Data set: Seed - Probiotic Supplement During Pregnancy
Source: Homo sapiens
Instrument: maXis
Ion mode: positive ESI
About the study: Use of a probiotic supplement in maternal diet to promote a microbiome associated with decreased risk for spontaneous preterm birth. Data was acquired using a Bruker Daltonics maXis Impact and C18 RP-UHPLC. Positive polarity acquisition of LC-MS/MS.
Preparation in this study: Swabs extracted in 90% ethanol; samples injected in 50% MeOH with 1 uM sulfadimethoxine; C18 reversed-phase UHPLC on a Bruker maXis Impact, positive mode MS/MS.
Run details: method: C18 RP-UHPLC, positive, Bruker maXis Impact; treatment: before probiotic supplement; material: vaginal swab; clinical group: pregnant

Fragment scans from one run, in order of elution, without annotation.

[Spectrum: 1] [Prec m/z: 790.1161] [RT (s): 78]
n,Mass,I(rel)
1,83.0203,5
2,109.0623,13
3,167.0684,5
4,169.0943,100
5,170.0966,11
6,622.0288,6
7,644.0113,53
8,645.0077,4

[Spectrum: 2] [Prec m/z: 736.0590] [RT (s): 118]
n,Mass,I(rel)
1,112.9885,4
2,115.0366,9
3,131.0016,16
4,377.0192,10
5,622.0267,21
6,623.0264,8
7,644.0116,100
8,645.0130,9
9,646.0124,4

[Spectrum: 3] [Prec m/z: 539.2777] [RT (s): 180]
n,Mass,I(rel)
1,479.1878,4
2,479.2460,100
3,480.2451,16

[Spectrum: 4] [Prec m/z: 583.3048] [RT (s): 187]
n,Mass,I(rel)
1,267.1563,100
2,268.1614,16
3,337.1056,49
4,338.1084,10
5,339.1815,4
6,365.1440,6
7,403.1478,6
8,523.2731,41
9,524.2719,15
10,558.0244,5

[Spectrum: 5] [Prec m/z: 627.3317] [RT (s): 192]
n,Mass,I(rel)
1,181.0471,8
2,567.2993,100
3,568.3013,32
4,569.3045,7
5,622.0287,4
6,624.0324,46
7,625.0363,11

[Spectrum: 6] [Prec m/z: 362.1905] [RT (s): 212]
n,Mass,I(rel)
1,81.0683,14
2,105.0337,16
3,152.1035,21
4,163.0746,39
5,174.0704,19
6,227.0586,50
7,362.1887,100

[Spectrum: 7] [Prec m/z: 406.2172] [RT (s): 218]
n,Mass,I(rel)
1,89.0595,2
2,114.0652,1
3,133.0853,3
4,145.0171,2
5,162.0643,1
6,189.0424,1
7,234.0837,2
8,240.1098,2
9,391.2044,1
10,403.2018,1
11,403.7083,5
12,404.2116,3
13,406.2157,100

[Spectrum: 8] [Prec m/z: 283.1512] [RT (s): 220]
n,Mass,I(rel)
1,83.0491,7
2,95.0823,7
3,107.0483,6
4,114.0652,39
5,122.0697,17
6,123.0777,7
7,139.1108,16
8,150.0655,7
9,151.0732,9
10,163.1205,6
11,166.1219,6
12,168.0769,6
13,174.9682,5
14,189.1265,5
15,190.0942,5
16,206.1636,56
17,207.1679,6
18,212.1217,6
19,222.1613,8
20,225.1472,5
21,234.1594,17
22,250.1572,7
23,252.1693,46
24,283.1507,100

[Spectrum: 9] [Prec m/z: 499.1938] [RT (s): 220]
n,Mass,I(rel)
1,107.0472,1
2,225.1472,1
3,277.0902,1
4,283.1484,1
5,337.1382,1
6,468.2477,1
7,471.2476,21
8,471.7485,9
9,472.2512,1
10,497.2324,1
11,499.1929,100

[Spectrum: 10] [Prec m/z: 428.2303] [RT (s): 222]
n,Mass,I(rel)
1,89.0600,3
2,105.0332,1
3,109.0654,1
4,133.0851,2
5,163.0241,2
6,177.1106,1
7,205.0885,1
8,233.0675,2
9,240.1109,1
10,277.0979,2
11,365.1561,1
12,403.2022,1
13,425.2196,4
14,425.7218,2
15,426.2241,3
16,428.2290,100

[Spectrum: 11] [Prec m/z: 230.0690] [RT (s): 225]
n,Mass,I(rel)
1,77.0384,10
2,100.9907,6
3,105.0327,77
4,117.0007,7
5,145.0161,10
6,147.9827,13
7,149.0587,22
8,160.9900,100
9,161.9936,8
10,163.0256,5
11,165.9922,8
12,179.0008,65
13,180.0046,5
14,197.0114,30
15,215.0208,9

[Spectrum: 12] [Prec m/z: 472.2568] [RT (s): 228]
n,Mass,I(rel)
1,89.0586,1
2,133.0850,1
3,221.1364,1
4,229.0770,1
5,233.0759,3
6,240.1210,1
7,261.1066,2
8,263.1224,1
9,447.2302,1
10,469.2449,4
11,469.7458,2
12,470.2485,1
13,472.2556,100

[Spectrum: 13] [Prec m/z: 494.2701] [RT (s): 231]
n,Mass,I(rel)
1,133.0835,1
2,218.0971,1
3,233.0743,2
4,239.1800,1
5,257.1906,2
6,267.0504,1
7,281.1734,1
8,329.9396,1
9,491.2540,2
10,491.7802,1
11,492.2626,2
12,494.2693,100

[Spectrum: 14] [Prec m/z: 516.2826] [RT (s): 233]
n,Mass,I(rel)
1,89.0595,1
2,133.0855,2
3,144.0770,1
4,233.0833,1
5,305.1475,1
6,333.0632,3
7,513.2766,1
8,513.7744,2
9,516.2827,100

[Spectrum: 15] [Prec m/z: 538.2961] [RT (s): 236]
n,Mass,I(rel)
1,89.0595,2
2,355.1224,2
3,535.2859,2
4,535.7969,2
5,536.2966,3
6,538.2966,100

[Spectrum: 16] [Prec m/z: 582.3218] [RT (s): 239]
n,Mass,I(rel)
1,89.0612,1
2,144.0747,1
3,177.1116,1
4,237.1086,1
5,365.1375,1
6,373.0912,1
7,579.3130,2
8,579.8124,1
9,580.3177,1
10,582.3222,100

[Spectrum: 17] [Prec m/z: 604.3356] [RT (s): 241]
n,Mass,I(rel)
1,133.0852,1
2,177.1101,1
3,601.3250,2
4,601.8314,1
5,602.3265,1
6,604.3350,100

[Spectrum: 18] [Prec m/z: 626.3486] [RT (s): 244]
n,Mass,I(rel)
1,478.9904,4
2,541.0069,14
3,622.0251,5
4,623.0310,100
5,624.0350,26
6,626.3479,36

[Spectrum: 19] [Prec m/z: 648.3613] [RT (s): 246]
n,Mass,I(rel)
1,89.0588,2
2,133.0841,2
3,166.0862,1
4,233.0757,6
5,321.1700,1
6,335.1474,2
7,335.1801,1
8,337.1051,12
9,338.1025,3
10,645.3549,2
11,646.3483,2
12,648.3618,100

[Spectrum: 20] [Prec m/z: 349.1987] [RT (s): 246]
n,Mass,I(rel)
1,347.1809,19
2,349.1973,100

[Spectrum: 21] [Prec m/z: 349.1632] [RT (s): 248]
n,Mass,I(rel)
1,149.0589,100
2,167.0685,60
3,182.1301,73
4,347.1788,90

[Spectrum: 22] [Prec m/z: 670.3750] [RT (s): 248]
n,Mass,I(rel)
1,89.0589,8
2,124.0820,5
3,133.0861,12
4,178.1153,5
5,622.0266,6
6,670.3774,100

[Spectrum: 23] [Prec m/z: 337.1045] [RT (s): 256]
n,Mass,I(rel)
1,131.0031,4
2,335.1835,100
3,337.1017,22

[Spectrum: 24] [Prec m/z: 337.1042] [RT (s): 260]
n,Mass,I(rel)
1,335.1820,100
2,337.1031,11

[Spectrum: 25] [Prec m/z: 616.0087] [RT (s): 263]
n,Mass,I(rel)
1,124.0783,9
2,133.0840,7
3,144.0777,13
4,166.0911,16
5,184.0690,7
6,329.9589,6
7,331.9520,12
8,337.1047,8
9,351.9585,6
10,365.1348,7
11,389.1958,8
12,475.9881,9
13,477.9921,12
14,540.0028,27
15,558.0134,7
16,614.3286,21
17,616.0061,100

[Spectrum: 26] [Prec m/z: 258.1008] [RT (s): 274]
n,Mass,I(rel)
1,95.0859,18
2,105.0318,99
3,112.9881,19
4,123.0796,63
5,131.0009,60
6,147.9835,16
7,151.0723,13
8,160.9899,100
9,163.0731,24
10,178.9995,86
11,187.0631,25
12,197.0104,52

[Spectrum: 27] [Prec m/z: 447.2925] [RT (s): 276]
n,Mass,I(rel)
1,105.0312,4
2,160.9906,17
3,163.0722,4
4,179.0015,12
5,180.0065,3
6,197.0111,14
7,251.1252,4
8,261.1073,12
9,277.0701,6
10,295.0867,4
11,296.0885,4
12,447.2910,100

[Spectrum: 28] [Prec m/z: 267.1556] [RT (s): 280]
n,Mass,I(rel)
1,112.9895,8
2,131.0002,17
3,177.0067,5
4,182.0119,6
5,187.0238,6
6,207.1341,9
7,265.1422,8
8,267.1554,100

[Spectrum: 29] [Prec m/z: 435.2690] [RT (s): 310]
n,Mass,I(rel)
1,149.0592,5
2,318.1772,4
3,319.1887,5
4,417.2542,5
5,432.2532,5
6,433.2612,14
7,435.2724,100

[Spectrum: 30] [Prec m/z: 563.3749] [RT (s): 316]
n,Mass,I(rel)
1,323.1853,1
2,561.3412,7
3,563.3766,100

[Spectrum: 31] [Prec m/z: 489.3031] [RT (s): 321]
n,Mass,I(rel)
1,487.3306,7
2,489.3024,100

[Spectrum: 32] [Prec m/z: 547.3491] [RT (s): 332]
n,Mass,I(rel)
1,97.1016,28
2,125.0952,65
3,130.9998,24
4,145.1008,21
5,166.0581,21
6,171.0995,60
7,189.1109,31
8,217.1420,41
9,227.1276,41
10,245.1385,27
11,261.1176,30
12,307.0955,100
13,308.0959,23
14,337.0994,88
15,338.1054,20
16,359.2465,47
17,369.2239,61
18,370.2220,25
19,387.2360,84
20,529.3324,35
21,545.2668,25
22,545.3066,27
23,545.3547,51

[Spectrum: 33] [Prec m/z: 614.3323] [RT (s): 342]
n,Mass,I(rel)
1,83.0860,5
2,97.0993,5
3,98.0699,5
4,209.1166,5
5,220.0368,13
6,227.1316,5
7,311.2588,100
8,312.2608,19

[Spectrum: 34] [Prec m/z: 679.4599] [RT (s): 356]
n,Mass,I(rel)
1,337.1032,61
2,338.1054,14
3,363.1136,6
4,363.2110,7
5,365.1357,100
6,365.2323,7
7,366.1401,31
8,367.1554,5
9,677.4422,7
10,679.4598,82

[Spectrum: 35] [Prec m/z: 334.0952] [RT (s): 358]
n,Mass,I(rel)
1,105.0327,72
2,106.0360,6
3,149.0587,100
4,150.0623,10
5,160.9903,42
6,179.0007,29
7,197.0113,13
8,249.0427,6
9,267.0533,4

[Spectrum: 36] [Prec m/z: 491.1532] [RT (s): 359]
n,Mass,I(rel)
1,105.0326,71
2,106.0360,5
3,149.0587,100
4,150.0621,10
5,160.9899,25
6,179.0009,14
7,197.0112,8
8,249.0427,13
9,267.0532,10
10,327.0538,4
11,334.0951,94
12,335.0981,10
13,345.0649,4
14,353.0697,5
15,371.0795,25
16,372.0833,5
17,389.0898,5
18,475.1061,61
19,476.1092,17

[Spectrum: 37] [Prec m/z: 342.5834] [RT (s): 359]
n,Mass,I(rel)
1,77.0376,6
2,105.0326,100
3,106.0351,5
4,149.0587,62
5,150.0627,12
6,176.9986,4
7,182.9741,6
8,194.9736,10
9,196.9541,6
10,204.9684,8
11,212.9844,8
12,220.9886,13
13,239.0005,9
14,265.0120,14
15,283.0230,6

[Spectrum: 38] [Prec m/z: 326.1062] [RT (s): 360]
n,Mass,I(rel)
1,105.0324,46
2,149.0588,100
3,150.0621,11
4,163.0737,12
5,173.0168,5
6,181.0348,6
7,267.0624,5

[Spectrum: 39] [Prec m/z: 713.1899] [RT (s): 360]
n,Mass,I(rel)
1,149.0591,8
2,249.0407,6
3,267.0507,4
4,337.1044,57
5,338.1044,14
6,339.2543,5
7,355.2127,8
8,361.2315,21
9,362.2356,5
10,371.0793,13
11,373.2246,11
12,399.0747,100
13,400.0782,23
14,401.0793,5
15,417.0851,18

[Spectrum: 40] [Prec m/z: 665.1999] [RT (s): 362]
n,Mass,I(rel)
1,149.0572,6
2,188.0916,7
3,337.1035,100
4,338.1062,17
5,351.1200,5
6,353.0754,4
7,355.2158,7
8,361.2735,9
9,373.2250,14
10,580.2991,5

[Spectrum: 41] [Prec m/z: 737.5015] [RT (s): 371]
n,Mass,I(rel)
1,337.1030,2
2,421.2001,1
3,554.2527,1
4,644.0060,1
5,674.2974,1
6,675.3031,1
7,734.3227,4
8,735.4431,1
9,737.5024,100

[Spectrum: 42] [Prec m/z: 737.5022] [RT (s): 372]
n,Mass,I(rel)
1,149.0557,2
2,614.2896,2
3,644.0089,5
4,674.3057,3
5,734.3333,5
6,735.3169,2
7,735.4802,2
8,737.5016,100

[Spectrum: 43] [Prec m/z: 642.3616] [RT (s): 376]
n,Mass,I(rel)
1,188.0912,4
2,220.0374,13
3,265.2515,5
4,339.2889,100
5,340.2925,23
6,351.1213,5
7,639.3668,6
8,639.6227,8
9,639.8676,5

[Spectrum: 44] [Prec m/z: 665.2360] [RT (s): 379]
n,Mass,I(rel)
1,335.1201,5
2,337.1033,88
3,338.1096,12
4,351.1188,100
5,352.1222,26
6,662.1393,4
7,663.4309,25

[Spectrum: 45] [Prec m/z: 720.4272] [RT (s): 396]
n,Mass,I(rel)
1,105.0331,5
2,163.0771,11
3,365.1367,43
4,366.1396,8
5,371.1649,100
6,372.1673,21
7,373.1644,7
8,379.1201,13
9,679.2869,6
10,717.4107,5
11,720.4312,55

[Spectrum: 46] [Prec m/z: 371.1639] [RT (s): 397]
n,Mass,I(rel)
1,106.0722,5
2,149.0568,6
3,371.1640,100

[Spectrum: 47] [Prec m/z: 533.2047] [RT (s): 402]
n,Mass,I(rel)
1,105.0334,92
2,106.0372,7
3,160.9916,16
4,163.0756,100
5,164.0793,12
6,179.0023,11
7,197.0126,7
8,240.0920,5
9,301.1100,25
10,362.1293,43
11,363.1327,5
12,381.1034,42
13,382.1078,10
14,399.1137,32
15,400.1167,5
16,503.1412,84
17,504.1446,26
18,505.1469,5
19,521.1523,9

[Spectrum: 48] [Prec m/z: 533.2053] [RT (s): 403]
n,Mass,I(rel)
1,105.0333,83
2,106.0369,5
3,149.0600,16
4,160.9918,15
5,163.0761,100
6,164.0794,12
7,179.0022,8
8,197.0142,5
9,240.0916,4
10,283.0299,5
11,301.1110,24
12,362.1291,44
13,363.1327,6
14,381.1034,35
15,382.1070,9
16,399.1155,25
17,400.1186,6
18,503.1419,81
19,504.1430,23
20,505.1468,7
21,521.1511,6

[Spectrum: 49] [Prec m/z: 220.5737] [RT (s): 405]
n,Mass,I(rel)
1,77.0400,20
2,105.0335,100
3,106.0343,5
4,110.9506,5
5,117.0024,5
6,132.9735,7
7,147.9797,10
8,149.9887,5
9,160.9914,82
10,165.9944,9
11,173.0200,5
12,179.0022,45
13,193.0194,6
14,195.9440,4
15,197.0134,26
16,215.0258,13

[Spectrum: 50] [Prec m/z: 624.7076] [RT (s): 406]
n,Mass,I(rel)
1,477.9942,5
2,540.0123,11
3,622.0356,100
4,623.0375,20
5,624.7054,47

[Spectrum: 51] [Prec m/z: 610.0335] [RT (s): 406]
n,Mass,I(rel)
1,89.0598,3
2,121.0654,1
3,124.0802,1
4,133.0865,4
5,144.0770,1
6,177.1129,2
7,199.0960,1
8,221.1392,1
9,247.2075,2
10,291.2355,1
11,363.1837,1
12,407.2099,1
13,451.2366,2
14,495.2599,1
15,567.9917,1
16,608.0238,8
17,608.3585,7
18,610.0292,100
